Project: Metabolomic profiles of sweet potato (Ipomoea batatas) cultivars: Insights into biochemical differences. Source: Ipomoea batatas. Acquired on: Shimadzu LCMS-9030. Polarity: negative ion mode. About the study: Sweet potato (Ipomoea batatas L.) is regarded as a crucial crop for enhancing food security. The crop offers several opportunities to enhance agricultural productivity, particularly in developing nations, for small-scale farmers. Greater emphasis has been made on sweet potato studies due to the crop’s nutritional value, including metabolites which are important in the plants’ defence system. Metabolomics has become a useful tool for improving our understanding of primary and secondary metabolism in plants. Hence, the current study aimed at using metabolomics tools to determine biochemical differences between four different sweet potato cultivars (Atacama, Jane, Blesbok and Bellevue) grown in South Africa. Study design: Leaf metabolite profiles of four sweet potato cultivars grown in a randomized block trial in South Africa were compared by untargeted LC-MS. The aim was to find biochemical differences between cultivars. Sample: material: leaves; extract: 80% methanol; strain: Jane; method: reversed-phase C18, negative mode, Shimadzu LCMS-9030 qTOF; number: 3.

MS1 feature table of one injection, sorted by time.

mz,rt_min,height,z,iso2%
644.9894,0.70,1.3e3,-,-
374.9974,0.70,1.2e3,-,-
275.9898,0.70,1.2e3,-,-
191.3120,0.70,1.2e3,-,-
348.9203,0.70,1.1e3,-,-
145.0139,0.70,1.9e3,-,-
918.9260,0.70,1.5e3,-,-
690.9417,0.70,1.4e3,-,-
629.0071,0.70,1.6e3,-,-
674.9597,0.70,1.3e3,-,-
480.9379,0.71,1.9e3,-,-
364.8999,0.71,1.6e3,-,-
191.2419,0.71,1.2e3,-,-
689.9466,0.71,1.1e3,-,-
460.9583,0.71,2.1e3,-,-
824.8692,0.71,1.8e3,-,-
594.8842,0.71,2.3e3,-,-
902.9443,0.71,1.5e3,-,-
684.9583,0.71,1.4e3,-,-
557.9314,0.71,1.1e3,-,-
542.9443,0.71,1.1e3,-,-
650.9865,0.72,3.9e3,1,25
191.1258,0.72,2.5e3,-,-
656.9832,0.72,1.4e3,-,-
452.9781,0.72,1.3e3,-,-
347.0232,0.72,1.1e3,-,-
444.9748,0.72,2.1e3,-,-
672.9612,0.73,3.7e3,1,-
540.9477,0.73,3.1e3,-,-
635.0053,0.73,2.5e3,-,-
502.9870,0.73,2.0e3,-,-
710.9196,0.73,1.7e3,-,-
808.8884,0.73,1.6e3,-,-
786.9121,0.73,1.3e3,-,-
688.9427,0.73,3.9e3,-,-
473.9146,0.73,2.7e3,-,-
470.9596,0.73,1.3e3,-,-
558.9275,0.73,1.3e3,-,-
578.9042,0.73,2.2e3,-,-
454.9763,0.73,1.3e3,-,-
326.9436,0.74,3.7e3,-,-
636.0074,0.74,1.1e3,-,-
562.9262,0.74,1.0e3,-,-
433.0031,0.74,3.7e3,-,-
565.0487,0.74,1.3e3,-,-
541.9476,0.74,1.0e3,-,-
310.9683,0.74,1.7e3,-,-
597.0445,0.74,1.1e3,-,-
436.9642,0.75,1.2e3,-,-
417.0213,0.76,2.1e3,-,-
288.9875,0.76,1.4e3,-,-
427.0017,0.76,1.4e3,-,-
221.0299,0.76,1.0e3,-,-
205.0351,0.78,1.9e3,-,-
302.9912,0.78,1.2e3,-,-
319.0542,0.79,1.2e3,-,-
347.0173,0.79,1.6e3,-,-
441.0773,0.79,1.2e3,-,-
117.0189,0.80,1.5e3,-,-
459.1360,0.80,1.6e3,-,-
275.9917,0.80,1.0e3,-,-
347.0224,0.81,1.5e3,-,-
555.1166,0.81,1.1e3,-,-
422.0941,0.81,1.1e3,-,-
440.0808,0.81,1.9e3,-,-
586.0487,0.81,1.5e3,-,-
147.0297,0.82,2.2e3,-,-
513.1146,0.82,1.9e3,-,-
191.1174,0.82,1.7e3,-,-
322.1147,0.83,4.0e3,-,-
421.0399,0.83,1.4e3,-,-
484.0164,0.83,1.5e3,-,-
388.1183,0.84,4.1e3,-,-
333.9270,0.84,1.2e3,-,-
432.1079,0.84,1.1e3,-,-
415.1459,0.86,1.1e3,-,-
471.0770,0.86,1.5e3,-,-
312.0922,0.86,1.1e3,-,-
453.1039,0.86,1.2e3,-,-
461.1519,0.87,4.1e3,-,-
405.0644,0.88,1.1e3,-,-
457.0675,0.90,1.5e3,-,-
449.0946,0.91,1.1e3,-,-
455.1011,0.92,1.3e3,-,-
289.9368,0.92,1.1e3,-,-
355.1249,0.92,1.6e3,-,-
301.0931,0.93,1.8e3,-,-
379.1071,0.93,1.2e3,-,-
243.0512,0.94,2.2e3,-,-
309.1185,0.94,2.2e3,-,-
360.1020,0.94,1.4e3,-,-
501.1471,0.95,1.2e3,-,-
159.0296,0.98,2.6e3,-,-
331.0673,0.98,4.1e3,-,-
429.0890,1.02,2.2e3,-,-
300.0208,1.04,2.1e3,-,-
336.1089,1.07,1.1e3,-,-
395.0293,1.08,3.1e3,-,-
232.0590,1.08,1.1e3,-,-
282.0104,1.10,1.7e3,-,-
164.0717,1.12,3.1e3,-,-
325.1144,1.12,1.2e3,-,-
343.1022,1.14,1.2e3,-,-
273.0019,1.14,2.4e3,-,-
315.0726,1.15,1.9e3,-,-
237.0437,1.16,1.2e3,-,-
342.0915,1.16,1.6e3,-,-
311.1349,1.17,1.6e3,-,-
261.0075,1.18,2.0e3,-,-
417.1998,1.23,1.1e3,-,-
503.1415,1.25,3.5e3,-,-
374.0734,1.26,1.6e3,-,-
311.0773,1.26,1.3e3,-,-
301.0566,1.29,2.6e3,1,-
420.1451,1.29,1.1e3,-,-
353.2007,1.30,2.3e3,-,-
438.0649,1.31,1.1e3,-,-
353.6323,1.31,1.2e3,-,-
353.3047,1.33,1.9e3,-,-
353.8005,1.34,1.3e3,-,-
353.7320,1.34,1.1e3,-,-
178.9939,1.35,2.2e3,-,-
567.0977,1.35,1.2e3,-,-
353.4806,1.37,1.7e3,-,-
421.0713,1.38,2.9e3,-,-
391.0441,1.38,3.4e3,-,-
377.0800,1.38,1.8e3,-,-
465.0664,1.38,2.2e3,-,-
353.5919,1.38,1.3e3,-,-
351.0730,1.39,1.1e3,-,-
495.9950,1.40,2.5e3,-,-
178.9958,1.40,1.8e3,-,-
354.3449,1.40,1.5e3,-,-
218.1033,1.40,2.9e3,-,-
353.4161,1.41,1.6e3,-,-
707.3585,1.43,1.1e3,-,-
411.0467,1.44,2.1e3,-,-
658.1567,1.44,1.2e3,-,-
473.0399,1.45,2.8e3,-,-
315.1087,1.45,2.5e3,-,-
329.0881,1.45,1.3e3,-,-
370.0863,1.45,1.1e3,-,-
353.6505,1.45,1.1e3,3,-
367.0672,1.45,1.1e3,-,-
353.6637,1.46,1.9e3,-,-
178.9908,1.46,3.2e3,-,-
353.9200,1.46,1.1e3,-,-
203.0824,1.47,3.2e3,-,-
707.3484,1.47,1.4e3,-,-
271.0700,1.47,1.2e3,-,-
356.0981,1.47,2.1e3,-,-
351.0736,1.48,1.8e3,-,-
354.2772,1.48,1.2e3,-,-
354.2083,1.48,2.2e3,-,-
353.3893,1.48,1.4e3,-,-
715.1710,1.48,1.2e3,-,-
707.3283,1.48,1.1e3,-,-
354.4577,1.48,1.1e3,-,-
135.0448,1.48,1.2e3,-,-
179.0349,1.49,1.7e3,-,-
723.1785,1.49,1.4e3,1,-
354.3658,1.49,1.4e3,2,-
354.4105,1.49,1.4e3,-,-
353.6964,1.49,1.1e3,-,-
354.2315,1.50,1.8e3,-,-
354.3896,1.50,1.3e3,-,-
354.4331,1.50,1.2e3,-,-
353.7890,1.50,1.5e3,-,-
746.1424,1.50,1.1e3,-,-
352.0761,1.50,1.1e3,-,-
353.7241,1.51,1.2e3,3,-
178.9951,1.51,3.1e3,-,-
731.1706,1.51,2.1e3,1,-
545.1155,1.51,1.0e3,-,-
354.5134,1.51,1.1e3,-,-
745.1400,1.52,3.0e3,-,-
353.5553,1.52,1.8e3,-,-
452.0060,1.52,1.7e3,-,-
751.1479,1.52,2.4e3,-,-
353.3630,1.52,1.7e3,-,-
353.5978,1.52,1.5e3,-,-
705.1688,1.52,1.3e3,-,-
354.3019,1.52,1.3e3,-,-
353.6364,1.52,1.2e3,-,-
760.0966,1.53,2.3e3,-,-
761.1020,1.53,2.2e3,-,-
353.4848,1.53,1.4e3,-,-
353.4159,1.53,1.2e3,-,-
354.3258,1.55,1.4e3,-,-
365.0188,1.55,2.3e3,-,-
353.6505,1.55,1.0e3,-,-
437.0412,1.56,2.0e3,-,-
453.0130,1.56,2.5e3,-,-
178.9988,1.58,2.3e3,-,-
353.2207,1.59,3.7e3,-,-
691.1528,1.59,1.7e3,-,-
438.0669,1.59,1.1e3,-,-
433.0381,1.60,1.1e3,-,-
443.0578,1.60,2.1e3,-,-
353.5370,1.62,1.1e3,-,-
